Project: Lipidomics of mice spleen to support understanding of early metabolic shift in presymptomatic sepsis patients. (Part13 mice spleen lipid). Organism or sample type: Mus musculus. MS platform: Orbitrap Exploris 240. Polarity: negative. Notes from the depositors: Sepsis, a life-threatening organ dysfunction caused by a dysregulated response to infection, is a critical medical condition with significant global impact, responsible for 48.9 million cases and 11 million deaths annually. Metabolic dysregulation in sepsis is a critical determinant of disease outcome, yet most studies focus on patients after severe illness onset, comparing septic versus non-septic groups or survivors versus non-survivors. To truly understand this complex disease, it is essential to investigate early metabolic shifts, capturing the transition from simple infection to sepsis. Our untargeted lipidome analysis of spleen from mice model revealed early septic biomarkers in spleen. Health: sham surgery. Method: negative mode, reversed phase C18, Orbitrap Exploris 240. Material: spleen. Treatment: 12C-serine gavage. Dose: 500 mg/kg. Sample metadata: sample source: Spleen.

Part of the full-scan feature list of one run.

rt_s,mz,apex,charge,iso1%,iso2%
585,877.214,9.9e4,1,77,-
586,920.496,4.1e5,1,51,18
586,461.116,1.9e5,1,49,25
586,593.122,1.5e5,-,-,-
586,871.580,1.5e5,1,62,28
586,1120.523,1.3e5,-,-,-
586,1114.507,1.3e5,-,-,-
586,995.075,1.6e5,-,-,-
586,912.549,1.5e5,-,-,-
586,594.123,1.0e5,1,55,-
587,893.153,2.6e5,1,84,71
587,926.514,2.0e5,-,-,-
587,997.077,1.7e5,-,-,-
589,998.076,1.3e5,1,68,40
589,820.562,1.1e5,-,-,-
590,1058.042,2.9e5,1,61,40
590,1057.044,2.3e5,-,-,-
590,992.073,2.2e5,1,84,80
590,982.044,2.6e5,1,89,107
590,898.578,2.5e5,1,54,-
590,960.548,1.3e5,-,-,-
591,977.151,1.7e5,1,86,67
592,963.119,4.7e5,1,89,73
592,1037.119,3.2e5,1,102,78
592,986.043,1.8e5,1,74,66
592,816.555,1.4e5,1,69,-
592,690.508,4.0e5,1,43,-
592,793.554,2.9e5,-,-,-
592,1046.014,2.8e5,1,92,-
592,1056.044,2.5e5,-,-,-
592,1028.161,1.5e5,1,53,-
593,1048.012,4.2e5,1,69,54
594,967.110,1.3e5,-,-,-
594,948.594,1.0e5,-,-,-
594,1071.167,2.4e5,1,104,99
594,1139.155,1.2e5,1,110,101
596,968.103,1.4e5,1,60,47
596,736.528,2.2e5,1,46,15
596,947.178,1.0e5,1,75,62
598,257.819,2.2e5,-,-,-
600,299.866,1.0e5,-,-,-
600,207.837,4.6e5,-,-,-
600,205.840,4.4e5,-,-,-
600,255.822,2.2e5,-,-,-
601,209.834,1.6e5,-,-,-
602,1082.120,1.0e5,1,95,105
603,748.528,6.1e5,1,51,-
603,221.889,1.2e5,-,-,-
603,814.558,1.0e5,1,46,-
604,221.842,5.6e5,-,-,-
604,1021.182,2.7e5,1,67,56
604,1097.198,1.4e5,1,87,85
604,726.543,1.1e5,1,41,-
604,1019.181,1.9e5,1,93,-
605,766.539,1.8e5,-,-,-
605,983.205,1.8e5,1,93,77
606,743.139,2.0e5,1,62,53
607,595.100,1.7e5,1,48,-
607,555.384,1.5e5,1,49,-
607,1053.168,1.2e5,-,-,-
607,608.526,1.0e5,1,38,-
608,896.154,4.3e5,-,-,-
608,724.528,2.9e5,1,45,-
608,803.105,2.8e5,-,-,-
608,1028.193,1.8e5,-,-,-
608,772.594,1.8e5,1,47,17
608,219.845,8.0e5,-,-,-
608,341.049,2.8e5,-,-,-
608,239.949,2.8e5,-,-,-
608,1101.089,2.7e5,1,100,71
608,1074.093,2.7e5,1,75,55
608,225.897,2.4e5,-,-,-
608,1036.118,2.1e5,1,81,93
608,1138.064,1.6e5,1,88,-
608,313.968,1.2e5,-,-,-
609,217.866,2.6e5,-,-,-
609,261.892,2.6e5,-,-,-
609,1100.088,2.4e5,-,-,-
609,1072.095,2.3e5,1,106,-
609,1001.171,1.9e5,1,74,90
609,1092.058,1.5e5,1,96,101
609,1127.167,1.4e5,1,85,73
609,1054.168,1.1e5,1,85,-
610,894.156,7.5e5,-,-,-
610,895.154,6.8e5,-,-,-
610,875.144,6.6e5,1,81,76
610,1007.165,4.0e5,1,96,84
610,820.563,2.3e5,1,45,-
610,897.152,2.2e5,1,37,18
610,1030.191,2.1e5,1,47,-
610,1029.194,1.6e5,-,-,-
610,1137.066,1.2e5,-,-,-
610,1090.060,1.1e5,1,103,-
610,960.549,3.7e5,1,52,17
610,1079.187,2.6e5,1,103,100
610,805.104,1.9e5,1,52,-
610,966.565,1.9e5,1,58,-
610,847.581,1.2e5,1,42,-
610,1140.063,1.1e5,1,63,45
610,1096.524,1.0e5,1,58,-
611,898.578,6.6e5,1,49,14
611,1028.536,2.1e5,1,57,-
611,882.553,1.2e5,-,-,-
611,888.550,1.1e5,1,64,48
611,846.481,1.0e5,1,42,-
612,263.889,1.8e5,-,-,-
612,231.918,1.7e5,-,-,-
612,784.511,1.4e5,1,56,-
612,1136.065,1.2e5,-,-,-
614,856.606,5.5e5,1,49,16
616,954.122,1.3e5,1,90,-
616,219.892,1.3e5,-,-,-
617,303.939,1.4e5,-,-,-
617,1140.154,1.3e5,1,100,59
617,1196.031,1.3e5,1,97,-
617,1208.059,1.2e5,1,74,49
618,1198.030,2.0e5,1,78,55
618,953.121,1.3e5,-,-,-
618,223.840,1.1e5,-,-,-
618,1187.135,9.8e4,1,83,88
618,378.918,1.1e5,-,-,-
620,297.869,1.2e5,-,-,-
622,918.051,1.4e5,1,63,69
622,818.568,1.2e5,-,-,-
622,928.079,4.9e5,1,62,53
622,736.528,4.5e5,1,44,-
622,926.080,4.3e5,1,90,-
622,936.110,3.5e5,1,67,83
622,916.053,1.0e5,1,70,-
623,917.186,4.5e5,1,81,72
623,988.045,4.0e5,1,67,50
623,986.047,2.9e5,1,75,-
623,1007.123,2.0e5,1,93,59
624,970.199,1.2e5,-,-,-
624,508.876,1.1e5,-,-,-
624,774.544,1.1e5,-,-,-
624,903.152,3.7e5,1,74,77
624,1144.083,3.0e5,-,-,-
624,922.078,2.8e5,1,77,102
624,996.083,2.5e5,1,79,103
624,977.157,2.1e5,1,88,79
624,1023.204,1.6e5,1,62,-
624,945.183,1.3e5,-,-,-
624,434.872,1.2e5,-,-,-
624,969.184,1.1e5,-,-,-
625,1086.129,3.9e5,1,103,67
625,925.076,1.8e5,-,-,-
625,890.196,1.0e5,1,79,-
626,1006.124,2.2e5,-,-,-
626,932.107,2.1e5,1,88,84
626,1146.084,1.5e5,-,-,-
626,907.207,5.8e5,-,-,-
626,1085.128,3.6e5,-,-,-
626,968.189,1.8e5,-,-,-
626,1112.103,1.6e5,-,-,-
626,1122.180,1.3e5,-,-,-
626,1049.454,1.0e5,-,-,-
627,909.206,5.4e5,1,54,31
627,461.115,2.5e5,-,-,-
627,943.184,1.4e5,1,67,-
627,875.145,1.2e5,-,-,-
628,908.208,5.4e5,-,-,-
628,762.566,3.2e5,1,56,-
628,965.195,2.8e5,-,-,-
628,727.107,2.7e5,1,65,55
628,1113.148,2.5e5,-,-,-
628,911.462,2.0e5,-,-,-
628,789.144,1.9e5,-,-,-
628,1025.443,1.9e5,-,-,-
628,895.154,1.8e5,-,-,-
628,1183.128,1.7e5,-,-,-
628,1158.149,1.6e5,1,78,-
628,1079.172,1.6e5,1,80,-
628,1027.445,1.6e5,-,-,-
628,1011.200,1.4e5,1,79,54
628,1182.128,1.4e5,-,-,-
628,239.052,1.3e5,-,-,-
628,1185.126,1.3e5,-,-,-
628,227.493,1.1e5,-,-,-
628,1103.117,2.4e5,-,-,-
628,789.612,1.9e5,-,-,-
628,865.509,1.8e5,-,-,-
628,881.523,1.6e5,-,-,-
628,462.116,1.4e5,-,-,-
628,1068.221,1.3e5,-,-,-
628,1152.127,1.2e5,-,-,-
628,770.551,1.2e5,-,-,-
628,889.195,1.1e5,-,-,-
628,852.515,1.1e5,-,-,-
629,1101.213,4.4e5,-,-,-
629,1123.182,2.5e5,-,-,-
629,724.527,1.3e5,-,-,-
629,1165.200,1.3e5,-,-,-
629,294.885,1.1e5,-,-,-
629,1164.201,1.0e5,-,-,-
629,1129.176,3.6e5,-,-,-
629,1145.199,3.5e5,-,-,-
629,1147.198,3.2e5,1,67,-
629,1094.441,2.7e5,-,-,-
629,1140.233,2.2e5,1,92,-
